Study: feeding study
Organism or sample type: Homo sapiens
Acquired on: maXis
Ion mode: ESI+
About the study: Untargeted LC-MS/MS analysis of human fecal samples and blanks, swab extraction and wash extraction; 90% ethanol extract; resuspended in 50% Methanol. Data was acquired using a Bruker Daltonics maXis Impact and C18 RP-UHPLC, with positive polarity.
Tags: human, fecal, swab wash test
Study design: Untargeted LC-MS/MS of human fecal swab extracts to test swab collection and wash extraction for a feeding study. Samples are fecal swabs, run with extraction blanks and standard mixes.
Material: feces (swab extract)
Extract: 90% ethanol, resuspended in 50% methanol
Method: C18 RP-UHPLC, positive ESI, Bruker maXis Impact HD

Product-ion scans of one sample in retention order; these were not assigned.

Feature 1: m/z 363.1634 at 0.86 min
101.073 4
107.050 4
121.100 6
167.107 8
345.101 4
363.163 100

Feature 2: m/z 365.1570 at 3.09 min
175.117 4
195.101 7
209.079 7
232.960 3
305.158 33
306.155 3
321.206 4
347.178 7
363.163 100
363.241 3

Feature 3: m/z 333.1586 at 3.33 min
86.097 5
119.085 7
123.049 5
123.084 11
139.010 5
149.061 16
163.077 7
192.103 12
216.137 5
268.200 8
277.148 6
333.155 100

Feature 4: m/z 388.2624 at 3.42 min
87.045 3
89.061 100
90.064 3
131.072 3
133.088 100
134.091 6
135.092 2
150.057 2
154.087 2
177.114 34
195.123 2
222.057 4
283.184 3
327.210 4
371.234 13
372.199 2
372.236 4

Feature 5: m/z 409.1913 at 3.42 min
222.061 3
265.064 3
349.191 34
350.196 6
361.229 8
407.197 100
409.192 23

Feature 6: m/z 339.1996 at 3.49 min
84.082 5
86.098 6
123.083 4
126.058 22
138.059 5
148.079 5
164.074 8
166.054 5
192.106 100
193.109 11
194.122 32
210.118 70
211.123 8
222.119 4
255.140 52
256.140 6
295.208 4
339.200 68

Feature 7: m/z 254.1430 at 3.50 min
91.056 2
165.075 4
167.078 8
180.085 5
182.101 9
191.078 2
192.085 4
193.093 4
195.073 8
208.080 51
209.088 18
210.096 100
211.100 20
212.103 3

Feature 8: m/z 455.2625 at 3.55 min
83.052 4
87.046 15
89.063 9
99.045 5
111.046 10
123.084 4
125.064 6
129.060 4
133.090 15
155.077 10
195.126 4
231.062 4
249.066 4
267.125 11
269.146 5
435.232 4
453.223 100
455.259 7

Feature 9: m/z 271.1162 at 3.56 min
121.105 2
165.074 4
167.078 6
180.086 4
182.101 7
195.075 5
208.081 31
209.087 15
210.097 100
211.100 15
253.105 7

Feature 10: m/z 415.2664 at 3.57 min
87.047 3
89.062 100
90.065 4
131.074 3
133.089 64
134.093 5
177.116 21

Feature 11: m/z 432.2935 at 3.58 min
87.047 4
89.062 85
90.066 4
103.043 3
131.074 3
133.090 100
134.093 8
177.117 27
178.121 2
221.144 5
265.173 2
371.235 3
415.267 11

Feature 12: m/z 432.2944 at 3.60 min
87.047 7
89.063 75
103.042 13
104.045 4
110.075 3
123.083 3
131.074 7
133.090 100
134.095 3
150.070 3
173.081 3
177.117 18
221.144 5
239.156 2
248.180 3
255.103 6
327.214 3
415.266 10

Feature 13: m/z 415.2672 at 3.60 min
84.047 4
87.046 6
89.062 100
97.066 6
108.059 5
110.074 13
133.090 64
176.112 4
177.118 17
201.075 4
205.128 4
211.106 5
212.104 5
213.084 4
225.121 4
227.109 5
239.100 5
313.166 7

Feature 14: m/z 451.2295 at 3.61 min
123.046 1
133.090 1
156.076 1
267.127 1
349.208 1
393.222 26
394.227 6
395.226 1
435.232 1
451.230 100

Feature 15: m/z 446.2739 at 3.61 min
87.046 17
89.062 24
103.042 100
103.082 7
104.045 15
120.085 7
126.096 7
131.074 9
133.089 40
134.091 7
156.080 8
175.098 11
253.108 8
265.152 7
269.137 8
289.132 9
393.221 24
429.255 9

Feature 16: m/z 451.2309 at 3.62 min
89.062 2
180.105 1
192.109 2
194.119 1
195.119 1
231.111 1
240.049 1
267.129 3
267.167 1
298.137 1
309.158 1
317.184 1
393.223 36
394.228 8
395.229 1
448.252 1
449.256 2
451.231 100

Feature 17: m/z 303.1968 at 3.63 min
84.084 6
95.089 11
109.067 11
110.074 100
111.080 9
136.090 7
137.027 6
156.082 5
199.078 5
226.180 8
234.188 11
238.187 6
239.177 30
248.183 17
256.199 11
257.190 23
260.220 6
270.205 5

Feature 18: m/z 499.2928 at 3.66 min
83.053 10
87.047 28
89.063 43
99.048 26
110.075 15
111.047 34
125.064 20
129.060 17
133.091 49
155.075 30
156.081 25
177.119 14
243.131 11
452.290 27
453.295 9
480.286 18
497.254 100
499.300 28

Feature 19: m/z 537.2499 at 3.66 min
89.062 3
157.088 2
164.075 3
209.083 2
213.132 6
267.131 3
277.108 2
281.135 2
295.127 4
295.160 3
477.249 10
478.249 3
481.278 4
523.296 6
535.255 100
537.252 51

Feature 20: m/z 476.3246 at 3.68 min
87.047 6
89.063 77
90.066 4
131.075 3
133.090 100
134.094 8
175.104 3
177.119 38
178.122 3
221.147 5
283.183 2
415.268 2
459.297 11
460.301 4

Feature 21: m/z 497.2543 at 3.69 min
437.252 17
438.256 4
452.292 3
495.260 100
497.256 33

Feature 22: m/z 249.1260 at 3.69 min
100.993 48
119.006 25
129.075 28
131.090 20
139.056 32
145.023 71
148.061 24
159.085 29
161.068 32
163.034 62
170.079 23
183.084 21
189.050 100
205.096 35
207.060 65
227.114 29
233.079 72
249.126 57

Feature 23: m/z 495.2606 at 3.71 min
133.093 1
156.083 1
251.138 1
253.151 1
267.135 1
393.224 1
437.254 21
438.256 4
439.263 1
452.295 2
453.294 1
480.297 1
493.277 1
495.261 100

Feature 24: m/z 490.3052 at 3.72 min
87.047 27
89.062 32
97.069 8
103.043 100
131.074 14
133.091 48
147.071 18
164.077 8
175.102 12
177.115 9
180.110 7
207.133 8
210.137 6
221.146 6
300.150 6
437.256 89
473.273 7
487.268 7

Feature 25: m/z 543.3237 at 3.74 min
69.036 9
87.047 37
89.063 63
99.048 32
111.048 40
125.065 19
129.060 19
131.075 13
133.091 100
137.065 12
155.076 59
173.087 17
175.103 11
177.119 24
195.130 11
199.104 9
243.134 10
287.161 13

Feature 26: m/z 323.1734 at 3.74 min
96.085 3
124.080 24
136.081 36
137.084 3
164.077 100
165.080 7
182.088 12

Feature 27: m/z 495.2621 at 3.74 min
110.074 4
151.046 6
155.077 4
156.084 4
171.120 3
182.088 5
194.104 5
251.133 4
267.131 7
267.162 3
295.126 4
437.256 31
438.255 5
452.298 14
480.287 4
493.282 5
493.320 5
495.261 100

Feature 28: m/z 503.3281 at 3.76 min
87.047 7
89.063 86
90.066 5
131.076 4
133.091 100
134.095 8
175.102 3
177.120 29
178.122 3
221.146 2

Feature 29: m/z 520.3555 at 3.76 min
87.048 4
89.063 63
90.067 3
131.077 3
133.091 100
134.095 8
175.104 3
177.119 40
178.123 4
221.147 7
265.176 3
503.327 13
504.333 3

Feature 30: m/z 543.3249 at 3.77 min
87.047 3
89.063 3
99.048 2
133.091 5
155.078 3
540.292 9
541.286 100

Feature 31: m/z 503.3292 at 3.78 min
87.047 8
89.063 100
90.066 6
131.074 5
133.092 92
134.095 6
175.105 4
177.120 30
221.150 2
423.341 16
424.343 3
500.313 3

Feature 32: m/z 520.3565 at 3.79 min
87.048 8
89.063 74
90.066 4
103.043 14
131.076 7
133.091 100
134.096 7
147.073 2
175.105 5
177.120 35
178.125 2
221.147 7
265.175 4
459.302 3
503.329 13
504.329 5
520.354 3

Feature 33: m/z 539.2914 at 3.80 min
89.063 1
133.091 1
481.284 15
482.287 3
483.290 1
539.292 100

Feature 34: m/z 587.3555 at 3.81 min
87.048 27
89.064 69
99.048 28
111.049 27
125.065 16
129.060 8
133.092 100
134.095 8
137.066 8
155.078 41
173.089 12
177.120 30
199.105 12
243.134 9
287.163 11
305.174 8
585.316 41
587.354 11

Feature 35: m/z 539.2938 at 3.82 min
87.046 1
110.075 1
131.076 1
133.092 2
151.045 1
155.081 1
180.110 1
234.127 1
279.088 1
279.132 1
295.131 1
295.170 1
311.161 1
481.286 16
482.286 4
483.289 1
537.319 2
539.293 100

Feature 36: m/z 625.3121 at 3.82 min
133.091 2
393.988 3
413.995 3
415.993 2
456.012 4
476.016 4
478.012 6
540.031 13
541.038 3
558.042 3
565.314 4
569.344 6
611.356 2
622.058 100
623.062 32
623.319 48
625.313 57

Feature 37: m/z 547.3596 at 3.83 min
87.047 7
89.064 87
90.067 5
131.076 4
133.092 100
134.096 7
175.105 3
177.121 28
178.123 2
221.149 3

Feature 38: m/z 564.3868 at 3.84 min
87.048 6
89.064 55
90.067 4
131.076 5
133.092 100
134.096 8
175.105 4
177.120 40
178.124 5
221.149 7
265.178 4
309.204 2
547.359 16
548.362 5
564.385 4

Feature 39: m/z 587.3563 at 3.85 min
89.065 4
133.092 4
155.078 3
526.318 2
584.326 29
585.318 100

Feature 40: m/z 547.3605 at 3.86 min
87.047 9
89.064 93
90.068 4
117.098 2
131.077 4
133.092 100
134.096 9
175.106 4
177.121 27
178.123 2
221.149 4
237.114 3
265.178 2
424.227 3

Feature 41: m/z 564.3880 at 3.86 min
87.048 7
89.064 65
90.068 3
103.044 12
117.096 4
131.078 5
133.092 100
134.096 9
147.074 3
175.106 4
177.120 39
178.125 3
221.149 7
265.178 4
293.105 6
547.359 17
548.364 4
564.381 3

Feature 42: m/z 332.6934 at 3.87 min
103.059 17
107.055 7
120.086 35
130.071 4
131.055 9
156.089 9
181.097 6
195.113 5
196.120 6
198.137 5
208.127 5
210.138 100
211.142 15
225.150 8
227.165 4
236.120 5
253.146 4
310.172 6

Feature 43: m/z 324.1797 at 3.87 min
87.048 14
89.064 15
99.048 12
103.059 21
107.055 10
110.075 11
120.086 37
131.078 11
136.081 11
156.087 14
181.095 11
182.104 11
195.117 14
196.121 11
210.137 100
211.141 16
245.142 12
305.172 13

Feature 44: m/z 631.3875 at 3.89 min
87.048 3
89.064 9
99.049 2
111.050 3
133.092 11
155.079 6
177.122 4
629.349 100

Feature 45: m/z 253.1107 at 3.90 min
167.082 4
180.090 100
181.094 14
182.106 30
183.109 4
208.086 3
210.102 19
211.105 4

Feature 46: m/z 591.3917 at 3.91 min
87.049 7
89.064 74
90.068 3
131.077 6
133.093 100
134.097 7
175.106 4
177.122 34
178.124 3
221.150 5

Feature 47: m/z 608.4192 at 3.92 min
87.048 6
89.064 56
90.067 3
103.044 8
131.078 7
133.093 100
134.096 6
175.106 5
177.122 42
178.126 4
221.150 8
265.179 3
591.391 15
592.393 6
608.418 5

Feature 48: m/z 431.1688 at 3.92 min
180.091 6
192.091 19
193.097 4
194.107 100
195.110 16
208.087 17
209.091 3
210.103 6
220.087 3
236.084 24
237.115 61
238.119 9
253.111 12

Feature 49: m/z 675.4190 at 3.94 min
87.049 4
89.065 13
99.050 5
111.050 4
133.093 20
155.079 7
173.091 2
177.122 5
673.379 100

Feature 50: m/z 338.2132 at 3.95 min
87.049 33
89.064 73
99.049 25
111.049 32
133.093 32
145.025 36
161.074 33
163.036 39
174.082 31
189.054 64
196.096 37
207.066 58
218.111 23
233.083 100
251.094 76
277.112 74
315.174 55
321.141 40

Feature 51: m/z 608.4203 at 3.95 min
89.064 56
103.044 18
131.078 14
133.093 100
134.096 4
164.081 8
177.122 46
178.123 4
180.110 4
182.090 4
221.149 8
267.174 6
307.177 4
403.236 6
527.315 5
591.389 11
592.392 4
608.422 6

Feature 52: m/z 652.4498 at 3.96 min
87.049 5
89.064 51
90.068 3
131.078 6
133.093 100
134.097 7
175.106 6
177.122 42
178.126 4
219.136 2
221.151 9
265.180 4
309.209 3
353.238 2
635.421 19
636.426 7
652.450 10

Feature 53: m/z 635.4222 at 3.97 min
87.049 8
89.065 71
90.068 3
117.098 4
131.077 7
133.093 100
134.097 9
175.107 5
177.122 36
178.126 4
221.152 5
635.416 2

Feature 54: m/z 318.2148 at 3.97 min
73.033 48
87.049 11
89.065 100
102.072 11
124.084 9
130.072 8
133.094 39
150.099 53
151.103 6
152.079 6
177.121 10
180.112 7
195.100 13
196.108 14
231.123 6
246.152 15
257.180 8
301.174 13

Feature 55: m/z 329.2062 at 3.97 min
89.064 100
102.074 9
121.083 16
130.074 10
131.079 8
133.093 54
149.077 8
177.124 21
183.076 7
205.088 19
206.087 8
209.109 8
222.113 9
229.081 7
241.068 9
258.091 8
259.130 9
264.127 9

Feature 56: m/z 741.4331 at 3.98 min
741.433 100

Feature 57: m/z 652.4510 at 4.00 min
87.049 13
89.065 60
103.045 18
117.099 4
131.078 11
133.093 100
134.097 9
175.107 9
177.123 49
178.125 4
219.137 3
221.151 10
265.181 4
309.209 4
329.174 3
635.422 22
636.420 4
652.448 11

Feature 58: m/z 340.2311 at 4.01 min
58.046 2
73.033 36
80.059 15
87.049 9
89.065 100
90.069 5
102.073 14
115.082 3
124.088 11
131.079 2
133.094 45
159.109 3
164.080 4
165.084 5
177.124 11

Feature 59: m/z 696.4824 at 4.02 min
87.049 8
89.065 51
90.068 3
131.078 6
133.094 100
134.097 6
175.107 7
177.123 47
178.127 4
221.152 11
265.182 5
309.211 4
353.240 3
397.267 2
679.454 23
680.456 9
696.481 15

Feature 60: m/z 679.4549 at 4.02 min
87.050 7
89.065 61
90.068 3
117.098 2
131.078 7
133.094 100
134.097 7
175.108 6
177.124 37
178.127 3
221.152 6

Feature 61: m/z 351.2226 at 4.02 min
73.032 10
87.049 10
89.065 100
90.069 8
102.073 3
124.087 4
131.079 5
133.094 73
134.103 7
175.106 5
177.123 33
193.076 7
217.118 4
221.153 4
275.194 3
287.164 4
334.220 3
347.193 4

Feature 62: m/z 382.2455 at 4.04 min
69.038 30
73.034 12
83.055 31
87.050 59
89.066 100
99.050 67
111.051 53
122.073 28
125.067 20
129.063 23
131.079 12
133.095 70
137.069 14
144.087 14
155.080 26
177.123 23
180.113 39
233.085 12

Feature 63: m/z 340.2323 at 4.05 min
73.033 31
87.051 16
89.066 100
102.072 8
124.086 10
133.095 57
136.083 11
164.082 9
165.056 10
166.134 11
177.122 8
183.086 11
184.145 31
192.096 8
194.109 33
220.147 8
230.155 51
317.109 18

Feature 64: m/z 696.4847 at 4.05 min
87.050 11
89.066 61
103.046 18
131.079 10
133.095 100
134.098 8
175.107 14
177.124 55
178.127 5
194.109 9
221.154 12
237.119 26
265.183 6
441.239 5
443.219 11
445.238 7
679.456 25
696.484 14

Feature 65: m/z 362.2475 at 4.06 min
58.046 3
73.033 44
80.060 13
87.050 13
89.066 100
90.070 4
102.074 17
111.079 3
115.083 3
124.088 9
131.080 2
133.095 54
170.072 5
177.124 11
185.083 6
194.111 2
201.061 3
360.252 4

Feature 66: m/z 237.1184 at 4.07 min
165.081 3
179.085 6
192.094 28
193.101 19
194.110 100
195.113 11
237.118 3

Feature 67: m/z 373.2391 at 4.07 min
73.034 8
87.048 7
89.066 100
102.075 7
124.088 4
131.078 4
133.095 69
134.099 6
144.085 4
177.124 34
217.121 4
221.151 8
261.149 4
305.176 4
331.194 5
349.208 4
354.288 6
355.294 4

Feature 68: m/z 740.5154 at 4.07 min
87.050 8
89.065 50
103.045 4
131.079 6
133.095 100
134.098 8
175.109 9
177.124 47
178.127 5
221.154 10
237.118 4
265.183 5
309.210 5
353.241 2
723.487 24
724.493 9
725.493 3
740.514 22

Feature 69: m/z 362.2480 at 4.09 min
73.033 23
80.060 9
87.050 8
89.065 68
102.073 8
124.090 4
133.095 29
165.081 15
166.089 45
167.093 5
170.071 5
177.125 10
193.091 3
194.109 3
201.061 100
202.064 15
203.058 17
243.103 3

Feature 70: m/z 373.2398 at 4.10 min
73.032 11
83.054 25
89.066 100
95.091 14
98.105 12
116.076 18
116.115 18
131.096 12
133.095 90
135.125 15
144.089 11
158.129 35
159.126 13
170.073 34
177.124 30
259.189 10
354.287 30
355.288 37

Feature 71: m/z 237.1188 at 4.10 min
165.081 3
167.093 3
179.085 6
192.094 30
193.101 17
194.109 100
195.113 12
237.120 2

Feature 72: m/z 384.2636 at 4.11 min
58.047 2
73.033 38
80.060 16
87.050 15
89.066 100
90.069 4
102.075 19
111.080 3
124.089 12
131.080 2
133.095 57
134.100 3
177.125 13
257.147 4
258.153 5

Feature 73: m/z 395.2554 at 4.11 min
73.034 8
80.060 5
87.050 7
89.066 100
90.069 4
102.074 7
124.090 6
131.079 5
133.095 80
134.099 7
144.087 10
177.125 36
199.109 4
221.154 8
287.170 3
331.196 3
375.225 3
393.238 4

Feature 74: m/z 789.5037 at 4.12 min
133.095 1
786.476 1
789.503 100
